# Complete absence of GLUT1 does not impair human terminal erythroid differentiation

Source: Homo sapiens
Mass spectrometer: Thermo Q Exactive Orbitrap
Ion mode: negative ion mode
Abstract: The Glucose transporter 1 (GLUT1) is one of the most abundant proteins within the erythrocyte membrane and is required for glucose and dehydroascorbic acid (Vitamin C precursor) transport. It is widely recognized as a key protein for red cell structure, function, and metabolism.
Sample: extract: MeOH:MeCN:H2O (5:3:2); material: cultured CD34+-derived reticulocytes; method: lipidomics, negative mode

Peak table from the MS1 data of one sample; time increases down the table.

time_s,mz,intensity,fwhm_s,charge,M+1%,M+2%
41,173.071,1.8e4,20,-,-,-
41,202.108,1.7e4,22,-,-,-
41,1175.175,1.5e4,2,1,85,-
41,196.097,1.4e4,8,-,-,-
41,178.098,1.7e5,55,1,11,-
41,150.066,1.5e5,60,-,-,-
41,164.082,1.2e5,53,-,-,-
41,181.097,8.6e4,71,-,-,-
41,167.082,7.6e4,68,-,-,-
41,176.082,7.2e4,52,-,-,-
41,163.087,7.0e4,64,-,-,-
41,151.087,6.5e4,67,-,-,-
41,209.129,5.4e4,67,-,-,-
41,222.124,5.2e4,37,-,-,-
41,197.092,4.9e4,65,-,-,-
41,162.066,3.9e4,42,-,-,-
41,135.055,3.5e4,52,-,-,-
41,268.983,3.4e4,5,-,-,-
41,146.071,3.4e4,45,-,-,-
41,206.093,3.3e4,48,-,-,-
41,191.093,3.2e4,43,-,-,-
41,186.113,2.5e4,33,-,-,-
41,168.113,2.2e4,35,-,-,-
41,138.066,2.1e4,38,-,-,-
41,252.135,2.0e4,26,-,-,-
41,284.162,1.9e4,22,-,-,-
41,177.077,1.9e4,29,-,-,-
41,174.113,1.8e4,27,-,-,-
41,226.119,1.7e4,7,-,-,-
41,175.062,1.6e4,20,-,-,-
41,269.151,4.6e4,66,-,-,-
41,168.102,3.7e4,64,-,-,-
41,224.140,3.5e4,30,-,-,-
41,389.117,2.9e4,3,-,-,-
41,159.102,2.4e4,48,-,-,-
41,405.091,2.1e4,3,-,-,-
41,200.903,2.1e4,38,-,-,-
41,199.108,1.7e4,27,-,-,-
41,173.081,1.7e4,28,-,-,-
41,219.113,1.5e4,19,-,-,-
41,245.150,1.5e4,5,-,-,-
41,246.101,1.5e4,6,-,-,-
41,147.029,1.5e4,3,-,-,-
42,285.119,1.5e5,4,1,19,15
42,307.114,8.9e4,4,-,-,-
42,319.070,8.9e4,5,-,-,-
42,309.205,8.5e4,2,-,-,-
42,301.097,8.4e4,4,-,-,-
42,201.066,7.9e4,4,-,-,-
42,320.069,6.9e4,3,-,-,-
42,325.178,4.2e4,3,-,-,-
42,299.186,3.6e4,4,-,-,-
42,159.067,3.3e4,35,-,-,-
42,211.094,3.0e4,3,-,-,-
42,323.088,2.7e4,2,-,-,-
42,203.063,2.3e4,4,-,-,-
42,165.055,2.2e4,6,-,-,-
42,261.136,1.8e4,29,-,-,-
42,263.066,1.7e4,2,-,-,-
42,240.871,1.7e4,3,-,-,-
42,171.077,1.6e4,8,-,-,-
42,289.167,1.6e4,3,-,-,-
42,402.070,1.5e4,2,-,-,-
42,170.093,1.5e4,19,-,-,-
42,182.118,1.3e4,2,-,-,-
42,155.081,4.7e4,66,-,-,-
42,321.064,4.0e4,5,-,-,-
42,202.903,3.5e4,41,-,-,-
42,367.122,2.2e4,4,-,-,-
42,246.125,1.8e4,23,-,-,-
42,249.135,1.8e4,24,-,-,-
42,167.070,1.5e4,14,-,-,-
43,201.149,4.3e4,5,-,-,-
43,269.176,1.7e4,3,-,-,-
43,244.120,1.6e4,15,-,-,-
43,248.935,1.5e4,5,-,-,-
43,253.156,1.4e4,3,-,-,-
43,325.166,1.4e4,5,-,-,-
43,327.181,5.5e4,5,-,-,-
43,264.135,1.6e4,24,-,-,-
44,142.928,4.9e4,3,-,-,-
44,249.149,3.9e4,6,-,-,-
44,150.001,1.1e4,4,-,-,-
44,180.077,2.7e4,49,-,-,-
44,172.105,1.5e4,12,-,-,-
44,195.077,1.3e4,3,-,-,-
44,239.165,1.4e4,9,-,-,-
44,237.135,1.1e4,2,-,-,-
45,247.170,1.6e5,5,1,17,-
45,141.021,1.9e4,5,-,-,-
45,562.906,1.4e4,8,-,-,-
45,253.144,1.4e4,7,-,-,-
45,134.864,1.4e4,14,-,-,-
45,249.055,1.3e4,5,-,-,-
45,265.955,1.2e4,4,-,-,-
45,179.093,2.5e4,31,-,-,-
45,169.061,1.8e4,44,-,-,-
45,163.061,1.7e4,16,-,-,-
45,221.104,1.6e4,17,-,-,-
45,286.166,1.4e4,4,-,-,-
